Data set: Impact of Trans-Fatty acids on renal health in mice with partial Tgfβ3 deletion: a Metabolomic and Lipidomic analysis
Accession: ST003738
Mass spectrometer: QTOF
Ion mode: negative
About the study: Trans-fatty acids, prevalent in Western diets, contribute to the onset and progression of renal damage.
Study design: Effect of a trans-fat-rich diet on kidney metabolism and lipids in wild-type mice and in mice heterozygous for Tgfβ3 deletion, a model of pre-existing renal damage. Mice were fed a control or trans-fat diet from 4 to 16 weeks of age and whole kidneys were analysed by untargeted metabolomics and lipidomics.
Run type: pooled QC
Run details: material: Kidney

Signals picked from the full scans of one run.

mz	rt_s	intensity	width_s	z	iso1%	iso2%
221.967	15	9.2e2	8	-	-	-
255.941	17	9.5e2	22	-	-	-
176.956	23	9.5e2	14	-	-	-
363.925	24	9.0e2	9	-	-	-
221.975	25	9.1e2	8	-	-	-
154.991	36	1.7e3	5	-	-	-
320.887	37	3.4e3	4	-	-	-
152.896	37	2.8e3	4	-	-	-
88.970	37	2.7e3	6	-	-	-
288.936	37	2.2e3	4	-	-	-
160.977	37	1.9e3	7	-	-	-
94.917	37	1.8e3	5	-	-	-
172.865	37	1.7e3	4	-	-	-
138.907	37	1.6e3	4	-	-	-
369.011	37	1.4e3	7	-	-	-
92.902	37	1.0e3	4	-	-	-
182.897	37	8.9e2	25	-	-	-
370.004	38	3.5e3	5	-	-	-
159.981	38	3.5e3	6	-	-	-
263.866	38	3.4e3	4	-	-	-
262.860	38	3.4e3	4	-	-	-
100.953	38	3.2e3	4	-	-	-
117.000	38	2.9e3	4	-	-	-
130.889	38	2.8e3	3	-	-	-
413.003	38	2.7e3	5	-	-	-
132.960	38	2.5e3	7	-	-	-
144.943	38	2.4e3	5	-	-	-
57.962	38	1.8e3	4	-	-	-
680.059	38	1.7e3	5	-	-	-
275.905	38	1.7e3	4	-	-	-
305.911	38	1.7e3	4	-	-	-
305.861	38	1.7e3	4	-	-	-
70.999	38	1.6e3	4	-	-	-
444.019	38	1.6e3	6	-	-	-
176.950	38	1.5e3	9	-	-	-
150.914	38	1.5e3	6	-	-	-
86.954	38	1.0e3	13	-	-	-
518.039	38	9.2e2	7	-	-	-
534.020	39	3.0e3	6	-	-	-
104.929	39	2.3e3	5	-	-	-
340.985	39	1.9e3	7	-	-	-
608.039	39	1.8e3	10	-	-	-
188.933	39	1.8e3	4	-	-	-
375.844	39	1.4e3	7	-	-	-
666.006	39	9.9e2	7	-	-	-
258.916	40	3.2e3	4	-	-	-
520.911	40	2.7e3	5	-	-	-
226.966	40	2.7e3	3	-	-	-
297.900	40	1.8e3	3	-	-	-
181.977	40	1.2e3	5	-	-	-
394.055	42	2.6e3	4	-	-	-
138.056	42	2.6e3	4	-	-	-
321.130	43	1.9e3	4	-	-	-
487.025	43	1.1e3	10	-	-	-
101.024	44	3.6e3	6	-	-	-
150.042	44	3.1e3	6	-	-	-
71.014	44	3.0e3	6	-	-	-
79.957	44	2.7e3	5	-	-	-
368.077	44	2.7e3	4	-	-	-
428.928	44	2.4e3	4	-	-	-
85.029	44	2.3e3	5	-	-	-
98.951	44	2.3e3	6	-	-	-
341.006	44	2.1e3	5	-	-	-
190.943	44	1.9e3	9	-	-	-
252.992	44	1.8e3	5	-	-	-
95.014	44	1.7e3	8	-	-	-
126.904	44	1.7e3	6	-	-	-
166.019	44	1.7e3	4	-	-	-
377.019	44	1.7e3	6	-	-	-
341.029	44	1.6e3	6	-	-	-
254.981	44	1.5e3	7	-	-	-
325.106	44	1.5e3	7	-	-	-
343.003	44	1.2e3	4	-	-	-
120.012	44	1.2e3	5	-	-	-
108.902	45	3.2e3	7	-	-	-
544.081	45	3.0e3	4	-	-	-
418.029	45	3.0e3	6	-	-	-
523.042	45	2.9e3	6	-	-	-
379.085	45	2.8e3	6	-	-	-
94.980	45	2.8e3	6	-	-	-
294.038	45	2.7e3	6	-	-	-
110.899	45	2.6e3	6	-	-	-
484.042	45	2.6e3	5	-	-	-
392.088	45	2.5e3	4	-	-	-
439.069	45	2.2e3	4	-	-	-
114.025	45	2.1e3	9	-	-	-
300.039	45	1.8e3	4	-	-	-
602.038	45	1.7e3	4	-	-	-
324.094	45	1.7e3	10	-	-	-
103.003	45	1.4e3	5	-	-	-
261.007	45	1.3e3	7	-	-	-
500.018	45	1.1e3	4	-	-	-
197.030	45	1.0e3	4	-	-	-
450.139	46	3.1e3	7	-	-	-
253.051	46	2.9e3	8	-	-	-
277.074	46	2.4e3	4	-	-	-
283.081	46	2.4e3	6	-	-	-
524.177	46	2.2e3	6	-	-	-
411.108	46	2.2e3	5	-	-	-
506.125	46	2.1e3	4	-	-	-
